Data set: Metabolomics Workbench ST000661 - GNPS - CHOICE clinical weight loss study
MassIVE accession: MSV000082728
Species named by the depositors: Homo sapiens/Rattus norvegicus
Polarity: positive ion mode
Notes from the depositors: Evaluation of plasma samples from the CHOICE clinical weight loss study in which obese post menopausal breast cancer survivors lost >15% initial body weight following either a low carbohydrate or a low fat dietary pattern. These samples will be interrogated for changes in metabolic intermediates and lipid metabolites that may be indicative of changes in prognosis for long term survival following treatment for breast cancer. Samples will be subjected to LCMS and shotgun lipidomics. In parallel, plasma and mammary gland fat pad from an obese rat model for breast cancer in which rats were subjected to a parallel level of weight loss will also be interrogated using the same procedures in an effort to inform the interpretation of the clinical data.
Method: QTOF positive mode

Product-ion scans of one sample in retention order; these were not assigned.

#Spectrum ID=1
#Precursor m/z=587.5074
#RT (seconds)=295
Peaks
116.972 : 0.04
195.037 : 0.14
250.176 : 1.00
250.200 : 0.05
333.245 : 0.04
393.393 : 0.17
445.360 : 0.05
587.508 : 0.59
//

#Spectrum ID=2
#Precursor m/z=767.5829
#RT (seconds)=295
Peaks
59.063 : 0.05
116.967 : 0.02
277.215 : 0.07
293.210 : 0.04
456.348 : 0.07
555.420 : 0.03
626.495 : 0.02
641.510 : 0.09
651.451 : 0.02
732.542 : 0.20
749.540 : 0.13
750.549 : 0.05
750.575 : 0.17
767.588 : 1.00
//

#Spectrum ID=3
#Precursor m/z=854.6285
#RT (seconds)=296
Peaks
227.123 : 0.04
293.212 : 0.05
491.370 : 0.04
493.385 : 0.06
549.414 : 0.03
613.484 : 0.06
669.550 : 0.03
679.475 : 0.03
751.411 : 0.05
775.573 : 0.04
836.582 : 0.25
836.691 : 0.04
851.885 : 0.04
854.630 : 1.00
//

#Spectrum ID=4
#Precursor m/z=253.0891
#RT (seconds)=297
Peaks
59.064 : 0.42
114.952 : 0.04
116.968 : 0.75
134.978 : 0.06
152.988 : 0.04
195.036 : 1.00
253.089 : 0.10
//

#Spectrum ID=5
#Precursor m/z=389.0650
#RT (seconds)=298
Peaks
116.968 : 0.32
134.978 : 0.05
195.036 : 1.00
371.053 : 0.16
389.064 : 0.05
//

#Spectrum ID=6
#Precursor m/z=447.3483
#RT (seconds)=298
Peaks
139.040 : 0.11
140.082 : 0.04
153.055 : 0.04
164.104 : 0.04
177.089 : 0.12
181.049 : 0.13
195.034 : 0.06
253.090 : 0.05
308.306 : 0.04
335.262 : 0.04
401.361 : 0.06
419.351 : 0.13
429.385 : 0.76
447.351 : 1.00
//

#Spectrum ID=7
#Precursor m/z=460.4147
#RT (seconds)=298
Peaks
109.104 : 0.15
123.118 : 0.71
154.079 : 0.10
161.134 : 0.11
169.121 : 0.26
173.129 : 0.08
177.084 : 0.08
182.084 : 0.08
190.087 : 0.09
259.241 : 0.42
425.344 : 0.55
425.369 : 0.26
442.369 : 1.00
443.380 : 0.26
//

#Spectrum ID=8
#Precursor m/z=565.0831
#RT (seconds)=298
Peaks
116.968 : 0.03
195.035 : 0.32
268.949 : 0.03
310.995 : 0.06
329.008 : 0.15
371.055 : 1.00
565.081 : 0.07
//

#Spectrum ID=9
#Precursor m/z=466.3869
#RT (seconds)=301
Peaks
178.095 : 0.14
195.032 : 0.06
399.349 : 0.09
403.355 : 0.27
406.365 : 0.18
417.382 : 0.28
420.357 : 0.09
421.375 : 0.18
425.336 : 0.41
425.359 : 0.27
448.351 : 0.36
448.375 : 0.65
448.404 : 0.29
466.389 : 1.00
//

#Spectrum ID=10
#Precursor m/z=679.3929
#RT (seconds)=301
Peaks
195.038 : 0.04
217.018 : 0.56
467.345 : 0.08
485.359 : 1.00
507.365 : 0.06
519.358 : 0.05
567.392 : 0.04
//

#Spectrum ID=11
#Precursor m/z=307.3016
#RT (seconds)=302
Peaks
111.082 : 0.08
113.068 : 0.03
195.031 : 0.10
248.126 : 0.08
307.302 : 1.00
//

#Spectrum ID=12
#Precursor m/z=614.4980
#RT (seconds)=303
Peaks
243.209 : 0.07
261.221 : 0.17
285.246 : 0.35
335.258 : 0.34
351.250 : 0.12
376.253 : 0.10
439.342 : 0.51
439.375 : 0.14
479.371 : 1.00
545.453 : 0.34
561.446 : 0.09
563.468 : 0.34
596.493 : 0.12
614.494 : 0.84
//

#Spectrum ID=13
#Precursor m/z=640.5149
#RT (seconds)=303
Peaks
275.198 : 0.09
293.210 : 0.26
313.272 : 0.12
313.284 : 0.15
367.255 : 0.26
446.362 : 0.19
491.395 : 0.12
505.384 : 0.15
571.470 : 0.19
589.469 : 0.10
589.486 : 0.24
605.476 : 1.00
623.485 : 0.27
640.509 : 0.67
//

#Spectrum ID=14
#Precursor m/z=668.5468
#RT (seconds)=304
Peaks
227.128 : 0.17
277.219 : 0.07
339.291 : 0.18
351.253 : 0.13
437.366 : 0.13
493.384 : 0.14
509.398 : 0.05
517.424 : 0.07
533.424 : 0.08
550.455 : 0.07
615.499 : 0.53
633.506 : 0.26
650.518 : 0.05
668.544 : 1.00
//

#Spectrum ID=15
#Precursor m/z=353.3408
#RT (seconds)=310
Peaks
69.073 : 0.20
69.080 : 0.07
127.086 : 0.05
139.090 : 0.07
146.875 : 0.17
148.885 : 0.39
232.985 : 1.00
293.002 : 0.24
307.308 : 0.11
//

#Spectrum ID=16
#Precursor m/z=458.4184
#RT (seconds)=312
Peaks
116.107 : 0.03
156.138 : 0.04
174.149 : 0.16
325.308 : 0.11
441.381 : 0.01
458.417 : 1.00
//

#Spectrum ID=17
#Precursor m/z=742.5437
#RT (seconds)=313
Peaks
125.000 : 0.02
184.074 : 0.21
317.244 : 0.02
409.265 : 0.02
435.276 : 0.03
491.404 : 0.02
493.390 : 0.03
505.389 : 0.03
567.417 : 0.03
589.487 : 0.03
601.517 : 0.36
683.458 : 0.02
724.502 : 0.03
742.540 : 1.00
//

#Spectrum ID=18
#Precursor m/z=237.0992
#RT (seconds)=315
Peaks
88.938 : 0.06
114.951 : 0.05
116.968 : 1.00
134.978 : 0.08
152.989 : 0.04
195.036 : 0.63
//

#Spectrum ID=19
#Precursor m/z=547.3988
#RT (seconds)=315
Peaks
146.872 : 0.09
165.089 : 0.12
210.187 : 0.47
227.216 : 0.10
427.019 : 0.21
427.043 : 0.10
427.355 : 0.12
427.371 : 0.23
445.020 : 0.10
445.365 : 0.37
487.035 : 0.16
487.387 : 0.16
530.495 : 0.24
547.394 : 1.00
//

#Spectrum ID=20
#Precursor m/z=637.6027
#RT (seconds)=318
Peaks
59.065 : 0.31
59.071 : 0.16
59.078 : 0.07
125.097 : 0.10
163.113 : 0.04
173.130 : 0.14
210.179 : 0.18
496.455 : 0.13
525.177 : 0.35
547.517 : 0.42
577.334 : 0.84
581.244 : 1.00
//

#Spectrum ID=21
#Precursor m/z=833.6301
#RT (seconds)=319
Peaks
504.377 : 0.31
577.357 : 0.33
603.534 : 0.60
632.488 : 0.17
647.505 : 0.26
648.502 : 1.00
661.467 : 0.24
674.464 : 0.17
745.486 : 0.24
755.542 : 0.18
773.548 : 0.27
798.591 : 0.54
815.576 : 0.28
815.610 : 0.68
//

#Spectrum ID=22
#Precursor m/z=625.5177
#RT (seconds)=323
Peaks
116.968 : 0.03
195.036 : 0.35
339.289 : 0.12
431.354 : 0.01
625.518 : 1.00
//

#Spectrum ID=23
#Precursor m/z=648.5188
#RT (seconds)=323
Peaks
187.040 : 0.06
217.018 : 0.06
337.273 : 0.08
351.255 : 0.08
453.340 : 0.17
454.341 : 0.70
491.370 : 0.15
531.396 : 0.13
531.441 : 0.04
548.425 : 0.04
613.471 : 0.14
613.506 : 0.10
631.484 : 0.09
648.515 : 1.00
//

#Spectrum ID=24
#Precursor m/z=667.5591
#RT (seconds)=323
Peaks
335.259 : 0.11
337.273 : 0.25
338.277 : 0.25
339.283 : 0.11
352.260 : 0.11
367.244 : 0.14
368.256 : 0.11
491.375 : 0.10
492.377 : 0.65
524.460 : 0.10
532.411 : 0.59
614.482 : 0.12
616.504 : 1.00
632.495 : 0.78
//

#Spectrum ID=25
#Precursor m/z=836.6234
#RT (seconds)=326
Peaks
184.075 : 0.02
489.348 : 0.03
491.370 : 0.08
505.352 : 0.06
507.372 : 0.02
613.490 : 0.03
647.484 : 0.03
651.534 : 0.26
661.464 : 0.07
785.597 : 0.03
801.588 : 0.05
818.624 : 0.02
833.955 : 0.02
836.622 : 1.00
//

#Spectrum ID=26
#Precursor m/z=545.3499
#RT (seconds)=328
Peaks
98.975 : 0.03
187.161 : 0.01
195.037 : 0.03
467.321 : 0.01
485.313 : 0.04
485.335 : 0.02
509.353 : 0.04
527.310 : 0.02
527.324 : 0.04
527.341 : 0.21
543.633 : 0.03
545.352 : 1.00
//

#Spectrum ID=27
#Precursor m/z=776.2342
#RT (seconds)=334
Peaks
184.073 : 0.15
266.991 : 0.04
281.051 : 0.12
297.081 : 0.07
341.018 : 0.12
355.070 : 0.44
371.102 : 0.40
429.093 : 0.24
445.124 : 0.22
503.102 : 0.09
519.147 : 0.05
603.530 : 0.18
741.189 : 0.16
776.233 : 1.00
//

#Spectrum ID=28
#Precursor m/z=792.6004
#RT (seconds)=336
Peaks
293.212 : 0.11
339.288 : 1.00
465.358 : 0.13
493.310 : 0.09
519.334 : 0.06
521.347 : 0.13
575.502 : 0.06
601.514 : 0.06
603.525 : 0.14
631.490 : 0.15
651.535 : 0.06
757.559 : 0.14
774.573 : 0.10
775.549 : 0.26
//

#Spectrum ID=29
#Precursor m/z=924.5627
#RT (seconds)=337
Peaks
184.074 : 0.10
730.538 : 1.00
906.672 : 0.04
//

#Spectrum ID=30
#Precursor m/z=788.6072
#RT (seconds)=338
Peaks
184.072 : 0.06
601.518 : 0.13
602.522 : 0.20
603.524 : 1.00
730.537 : 0.18
770.601 : 0.05
//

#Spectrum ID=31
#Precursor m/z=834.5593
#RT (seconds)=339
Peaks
184.072 : 0.07
361.273 : 0.05
474.294 : 0.04
505.389 : 0.04
561.334 : 0.03
563.350 : 0.03
599.505 : 0.03
649.519 : 1.00
781.566 : 0.04
799.604 : 0.13
816.561 : 0.04
816.595 : 0.03
816.628 : 0.06
831.949 : 0.04
//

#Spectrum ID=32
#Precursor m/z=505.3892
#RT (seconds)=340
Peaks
151.075 : 0.05
165.093 : 0.06
167.070 : 0.15
177.091 : 0.03
203.104 : 0.03
209.081 : 0.10
417.381 : 0.03
427.351 : 0.12
445.364 : 0.17
457.370 : 0.06
463.341 : 0.03
487.376 : 0.14
487.414 : 0.03
505.389 : 1.00
//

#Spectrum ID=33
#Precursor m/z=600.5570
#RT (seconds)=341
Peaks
183.176 : 0.04
229.182 : 0.07
255.195 : 0.07
283.265 : 0.51
327.222 : 0.12
339.291 : 0.05
383.275 : 0.05
411.306 : 0.10
411.337 : 0.13
439.313 : 0.08
467.370 : 0.11
565.489 : 0.16
583.511 : 0.06
600.551 : 1.00
//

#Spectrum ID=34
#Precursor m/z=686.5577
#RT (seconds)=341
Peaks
227.129 : 0.13
293.215 : 0.03
341.304 : 0.22
351.250 : 0.04
439.377 : 0.09
495.400 : 0.11
511.402 : 0.04
519.433 : 0.03
537.411 : 0.04
617.514 : 0.32
635.506 : 0.05
635.534 : 0.05
651.532 : 0.03
686.557 : 1.00
//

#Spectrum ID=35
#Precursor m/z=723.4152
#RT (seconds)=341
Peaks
184.071 : 0.05
217.018 : 0.35
217.039 : 0.04
469.367 : 1.00
529.385 : 0.31
529.402 : 0.12
663.396 : 0.07
664.461 : 0.03
705.517 : 0.09
723.416 : 0.34
//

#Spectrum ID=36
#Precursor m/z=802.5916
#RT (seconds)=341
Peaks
184.073 : 0.26
219.174 : 0.14
220.178 : 0.05
361.276 : 0.05
520.334 : 0.06
597.491 : 0.07
619.466 : 1.00
629.543 : 0.07
630.482 : 0.05
743.463 : 0.83
784.545 : 0.08
784.576 : 0.08
784.610 : 0.05
799.999 : 0.08
//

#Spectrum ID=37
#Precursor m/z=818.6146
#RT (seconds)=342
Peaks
184.075 : 0.01
293.211 : 0.14
489.354 : 0.01
491.372 : 0.22
519.339 : 0.02
521.347 : 0.34
601.517 : 0.02
629.477 : 0.26
730.493 : 0.01
759.435 : 0.03
783.574 : 0.08
800.596 : 0.04
801.589 : 0.09
818.609 : 1.00
//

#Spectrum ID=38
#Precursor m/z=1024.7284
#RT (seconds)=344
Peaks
184.073 : 0.06
830.571 : 0.65
1024.732 : 1.00
//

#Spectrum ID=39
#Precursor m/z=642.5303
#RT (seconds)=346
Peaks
243.219 : 0.08
261.220 : 0.20
313.274 : 0.53
335.257 : 0.25
335.277 : 0.08
351.253 : 0.13
467.373 : 1.00
507.402 : 0.77
573.488 : 0.34
589.484 : 0.37
591.498 : 0.37
607.496 : 0.08
624.525 : 0.12
642.529 : 0.57
//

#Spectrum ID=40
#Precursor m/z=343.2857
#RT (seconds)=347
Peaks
71.075 : 0.04
86.099 : 0.10
125.000 : 0.14
166.064 : 0.04
184.073 : 1.00
241.989 : 0.04
256.262 : 0.09
264.270 : 0.96
322.273 : 0.03
343.285 : 0.32
//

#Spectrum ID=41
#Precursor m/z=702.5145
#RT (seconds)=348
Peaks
125.001 : 0.03
184.074 : 1.00
308.298 : 0.04
355.067 : 0.04
576.510 : 0.09
//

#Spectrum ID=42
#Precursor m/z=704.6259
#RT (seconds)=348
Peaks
86.099 : 0.04
125.001 : 0.08
184.074 : 1.00
184.856 : 0.05
185.076 : 0.41
686.568 : 0.11
702.345 : 0.08
//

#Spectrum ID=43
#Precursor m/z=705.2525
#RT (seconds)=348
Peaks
125.001 : 0.07
184.074 : 1.00
185.077 : 0.25
686.566 : 0.04
//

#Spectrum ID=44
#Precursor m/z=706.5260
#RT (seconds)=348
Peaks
184.074 : 1.00
185.077 : 0.46
186.078 : 0.34
187.081 : 0.05
688.571 : 0.03
//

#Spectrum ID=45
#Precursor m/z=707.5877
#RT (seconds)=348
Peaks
125.000 : 0.01
184.073 : 0.26
185.077 : 0.14
186.078 : 0.14
187.081 : 0.03
188.083 : 0.01
707.586 : 1.00
//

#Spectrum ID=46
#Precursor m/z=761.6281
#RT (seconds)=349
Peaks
184.073 : 0.24
575.508 : 0.05
576.508 : 0.19
703.573 : 1.00
761.633 : 0.06
//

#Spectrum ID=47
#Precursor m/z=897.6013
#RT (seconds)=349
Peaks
184.073 : 0.26
703.575 : 1.00
897.610 : 0.16
//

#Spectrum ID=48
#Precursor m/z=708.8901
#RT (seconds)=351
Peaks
125.000 : 0.04
184.073 : 1.00
185.075 : 0.36
186.078 : 0.15
706.303 : 0.03
//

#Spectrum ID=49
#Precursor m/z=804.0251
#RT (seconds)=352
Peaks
184.072 : 0.92
293.216 : 0.22
505.339 : 0.66
521.348 : 0.37
589.498 : 0.32
630.561 : 0.40
745.473 : 0.36
745.551 : 1.00
774.039 : 0.23
782.569 : 0.23
783.571 : 0.64
785.578 : 0.50
785.652 : 0.36
801.563 : 0.41
//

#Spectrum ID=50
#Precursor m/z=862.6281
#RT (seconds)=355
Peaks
184.073 : 0.07
293.212 : 0.09
520.515 : 0.04
535.397 : 0.08
565.366 : 0.02
589.371 : 0.13
605.480 : 0.09
677.549 : 0.38
806.574 : 0.03
827.605 : 0.10
844.619 : 0.08
844.653 : 0.03
845.621 : 0.02
862.637 : 1.00
//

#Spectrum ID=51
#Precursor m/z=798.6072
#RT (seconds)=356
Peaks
184.074 : 0.11
327.288 : 0.03
536.338 : 0.03
575.503 : 0.04
599.504 : 0.05
603.535 : 1.00
613.518 : 0.36
780.582 : 0.03
782.566 : 0.03
//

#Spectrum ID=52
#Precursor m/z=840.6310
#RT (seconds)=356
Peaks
184.073 : 0.18
627.535 : 0.05
628.537 : 0.04
653.552 : 0.09
654.554 : 0.14
655.558 : 0.82
782.570 : 1.00
822.589 : 0.08
823.565 : 0.03
//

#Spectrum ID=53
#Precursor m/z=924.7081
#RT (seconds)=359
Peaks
184.074 : 0.03
293.212 : 0.02
341.305 : 0.11
361.274 : 0.02
561.450 : 0.05
575.506 : 0.02
627.535 : 0.35
643.451 : 0.02
730.594 : 0.11
855.664 : 0.03
888.677 : 0.02
906.620 : 0.03
906.690 : 0.07
924.701 : 1.00
//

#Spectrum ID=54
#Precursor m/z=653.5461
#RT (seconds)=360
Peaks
213.165 : 0.01
215.175 : 0.01
262.225 : 0.01
337.272 : 0.02
340.294 : 0.01
492.413 : 0.01
593.456 : 0.01
618.517 : 0.04
635.466 : 0.02
635.518 : 0.03
636.526 : 0.01
638.465 : 0.02
638.505 : 0.02
653.549 : 1.00
//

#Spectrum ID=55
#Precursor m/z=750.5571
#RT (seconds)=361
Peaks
124.999 : 0.03
184.074 : 0.27
277.216 : 0.03
390.278 : 0.03
392.298 : 0.02
439.340 : 0.04
496.336 : 0.02
505.355 : 0.04
561.451 : 0.03
565.519 : 0.02
697.546 : 0.02
732.563 : 0.08
733.557 : 0.11
750.555 : 1.00
//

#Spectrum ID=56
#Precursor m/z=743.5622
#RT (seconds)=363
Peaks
184.072 : 0.09
489.348 : 0.05
600.507 : 0.27
601.495 : 0.04
601.513 : 0.23
602.511 : 1.00
604.527 : 0.04
725.561 : 0.04
725.578 : 0.06
//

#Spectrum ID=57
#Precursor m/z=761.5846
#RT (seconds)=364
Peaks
184.074 : 0.09
277.217 : 0.02
467.379 : 0.03
505.350 : 0.09
507.352 : 0.04
562.486 : 0.02
576.506 : 0.22
589.487 : 0.07
604.537 : 0.05
605.543 : 0.03
703.583 : 0.05
743.539 : 0.04
743.587 : 0.04
761.581 : 1.00
//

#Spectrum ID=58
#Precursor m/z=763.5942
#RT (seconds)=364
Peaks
184.073 : 0.09
577.520 : 0.09
578.522 : 1.00
622.486 : 0.05
705.594 : 0.25
745.567 : 0.06
763.602 : 0.20
//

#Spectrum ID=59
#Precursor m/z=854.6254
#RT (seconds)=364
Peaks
184.073 : 0.11
184.090 : 0.03
467.368 : 0.04
521.351 : 0.07
584.513 : 0.03
605.474 : 0.04
671.507 : 0.07
679.469 : 0.03
759.576 : 0.03
795.494 : 0.14
832.583 : 0.05
836.610 : 0.07
851.903 : 0.03
854.622 : 1.00
//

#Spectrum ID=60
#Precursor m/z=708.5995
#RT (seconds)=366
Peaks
184.072 : 0.31
185.076 : 0.14
186.077 : 0.09
187.079 : 0.01
628.584 : 0.02
691.517 : 0.01
706.354 : 0.02
708.598 : 1.00
//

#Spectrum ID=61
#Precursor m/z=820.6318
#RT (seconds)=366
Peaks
184.074 : 0.03
293.210 : 0.12
491.373 : 0.06
493.387 : 0.21
505.351 : 0.04
521.348 : 0.35
547.363 : 0.05
597.489 : 0.02
613.480 : 0.03
631.492 : 0.27
769.593 : 0.04
785.595 : 0.10
803.598 : 0.08
820.627 : 1.00
//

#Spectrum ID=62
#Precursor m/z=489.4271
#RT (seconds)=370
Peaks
131.087 : 0.13
137.099 : 0.09
151.074 : 0.14
161.100 : 0.06
165.090 : 0.20
165.114 : 0.08
169.084 : 0.08
177.093 : 0.15
181.088 : 0.08
211.132 : 0.06
403.398 : 0.55
429.373 : 1.00
447.390 : 0.88
489.429 : 0.41
//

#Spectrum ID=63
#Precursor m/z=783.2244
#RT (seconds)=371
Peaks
125.000 : 0.06
184.074 : 1.00
780.086 : 0.03
//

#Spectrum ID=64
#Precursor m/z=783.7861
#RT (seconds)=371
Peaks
86.099 : 0.04
125.000 : 0.10
184.074 : 1.00
184.856 : 0.08
184.966 : 0.04
185.075 : 0.35
497.344 : 0.03
781.088 : 0.17
//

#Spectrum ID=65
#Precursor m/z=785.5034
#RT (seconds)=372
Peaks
125.001 : 0.05
184.074 : 1.00
185.076 : 0.40
186.078 : 0.24
783.084 : 0.04
783.573 : 0.15
//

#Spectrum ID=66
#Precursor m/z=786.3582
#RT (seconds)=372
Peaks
86.114 : 0.03
125.002 : 0.04
184.074 : 1.00
185.076 : 0.46
186.078 : 0.44
187.080 : 0.09
601.521 : 0.28
//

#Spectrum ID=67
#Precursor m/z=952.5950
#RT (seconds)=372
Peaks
184.073 : 0.14
758.569 : 1.00
952.603 : 0.17
//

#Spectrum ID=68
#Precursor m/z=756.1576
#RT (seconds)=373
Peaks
184.074 : 1.00
549.486 : 0.09
//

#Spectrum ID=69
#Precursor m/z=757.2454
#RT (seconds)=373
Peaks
184.073 : 1.00
//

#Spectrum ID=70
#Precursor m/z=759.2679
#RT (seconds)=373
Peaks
125.000 : 0.05
184.074 : 1.00
185.076 : 0.03
//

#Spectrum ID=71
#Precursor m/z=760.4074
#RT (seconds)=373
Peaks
125.000 : 0.05
184.073 : 1.00
185.076 : 0.25
186.077 : 0.09
//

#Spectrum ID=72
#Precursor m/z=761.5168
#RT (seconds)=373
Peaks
125.000 : 0.04
184.073 : 1.00
185.076 : 0.42
186.078 : 0.29
187.079 : 0.03
759.164 : 0.04
//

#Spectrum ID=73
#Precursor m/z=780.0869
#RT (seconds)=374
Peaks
184.074 : 0.41
184.087 : 0.09
185.088 : 0.06
488.381 : 0.05
624.504 : 0.71
758.558 : 0.24
758.572 : 0.12
758.583 : 0.18
759.563 : 1.00
760.570 : 0.54
780.085 : 0.18
//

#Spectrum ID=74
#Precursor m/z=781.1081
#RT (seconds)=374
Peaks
86.102 : 0.19
146.981 : 0.20
184.075 : 0.42
263.238 : 0.08
465.241 : 0.11
478.344 : 0.34
575.496 : 0.16
597.488 : 1.00
597.526 : 0.13
721.463 : 0.54
721.482 : 0.62
721.507 : 0.16
722.487 : 0.09
778.084 : 0.15
//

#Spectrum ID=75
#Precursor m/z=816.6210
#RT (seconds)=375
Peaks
184.073 : 0.17
629.548 : 0.03
630.552 : 0.04
631.556 : 0.21
758.569 : 1.00
//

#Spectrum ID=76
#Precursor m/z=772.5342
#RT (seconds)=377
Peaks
184.072 : 0.27
336.291 : 0.13
339.288 : 1.00
383.261 : 0.13
385.273 : 0.72
388.261 : 0.37
434.268 : 0.12
575.502 : 0.17
581.539 : 0.11
583.549 : 0.13
587.542 : 0.09
629.545 : 0.08
631.509 : 0.35
631.547 : 0.09
//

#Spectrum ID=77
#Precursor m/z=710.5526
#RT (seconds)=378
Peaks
203.180 : 0.06
252.263 : 0.08
269.228 : 0.05
293.207 : 0.09
350.245 : 0.61
360.148 : 0.06
361.273 : 1.00
381.302 : 0.11
413.291 : 0.07
437.292 : 0.20
484.285 : 0.07
569.489 : 0.21
569.510 : 0.07
575.501 : 0.16
//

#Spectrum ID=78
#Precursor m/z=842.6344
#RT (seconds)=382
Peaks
184.073 : 0.15
655.565 : 0.10
656.571 : 0.17
657.575 : 1.00
784.586 : 0.76
//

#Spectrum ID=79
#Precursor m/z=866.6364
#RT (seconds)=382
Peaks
184.073 : 0.17
603.534 : 0.04
657.568 : 0.03
681.580 : 0.34
808.586 : 1.00
//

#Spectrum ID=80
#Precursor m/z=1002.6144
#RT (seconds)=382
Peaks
184.074 : 0.11
808.585 : 1.00
1002.615 : 0.28
//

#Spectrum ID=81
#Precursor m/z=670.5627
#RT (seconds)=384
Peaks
261.218 : 0.23
335.255 : 0.20
341.304 : 0.39
351.253 : 0.33
495.403 : 1.00
495.431 : 0.13
535.432 : 0.86
535.462 : 0.12
601.515 : 0.28
617.505 : 0.13
619.529 : 0.34
635.497 : 0.14
635.517 : 0.14
670.561 : 0.49
//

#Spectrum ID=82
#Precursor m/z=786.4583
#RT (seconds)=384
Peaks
125.000 : 0.04
184.073 : 1.00
185.076 : 0.27
186.079 : 0.10
784.104 : 0.05
//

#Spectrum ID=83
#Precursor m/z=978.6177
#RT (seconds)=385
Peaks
184.073 : 0.12
784.586 : 1.00
978.613 : 0.24
//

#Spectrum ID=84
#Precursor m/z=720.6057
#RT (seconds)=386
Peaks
184.073 : 1.00
185.076 : 0.13
285.244 : 0.41
313.274 : 0.42
523.472 : 0.88
541.480 : 0.19
579.523 : 0.06
605.545 : 0.06
685.533 : 0.03
//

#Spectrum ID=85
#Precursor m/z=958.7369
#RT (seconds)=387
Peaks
293.211 : 0.07
521.342 : 0.03
611.458 : 0.03
613.482 : 0.11
629.476 : 0.17
631.487 : 0.03
643.459 : 0.16
661.457 : 0.03
799.573 : 0.10
905.685 : 0.12
923.694 : 0.23
924.725 : 0.03
940.705 : 0.09
958.731 : 1.00
//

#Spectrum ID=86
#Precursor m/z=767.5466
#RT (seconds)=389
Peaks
184.074 : 0.52
185.076 : 0.09
339.290 : 0.06
340.293 : 0.06
625.518 : 0.09
626.523 : 1.00
765.139 : 0.03
//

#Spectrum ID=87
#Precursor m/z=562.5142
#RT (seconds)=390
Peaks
262.256 : 0.36
262.280 : 0.06
264.267 : 0.27
280.259 : 0.08
526.498 : 0.16
544.512 : 1.00
548.619 : 0.04
562.517 : 0.12
//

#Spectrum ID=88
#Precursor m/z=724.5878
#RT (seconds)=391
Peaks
313.273 : 0.12
335.257 : 0.23
337.275 : 0.30
339.289 : 0.17
361.272 : 0.52
364.262 : 0.30
386.243 : 0.10
388.257 : 0.14
389.307 : 0.11
390.289 : 0.12
427.303 : 0.38
451.307 : 0.35
575.503 : 1.00
583.511 : 0.34
//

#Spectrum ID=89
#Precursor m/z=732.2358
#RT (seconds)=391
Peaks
125.000 : 0.05
184.074 : 1.00
185.078 : 0.03
713.587 : 0.04
//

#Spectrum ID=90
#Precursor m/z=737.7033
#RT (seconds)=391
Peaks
125.000 : 0.03
184.074 : 1.00
185.077 : 0.44
186.078 : 0.34
187.081 : 0.05
735.239 : 0.05
//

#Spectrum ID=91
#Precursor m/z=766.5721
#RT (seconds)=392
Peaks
184.074 : 0.36
339.290 : 0.10
625.519 : 0.96
766.566 : 1.00
//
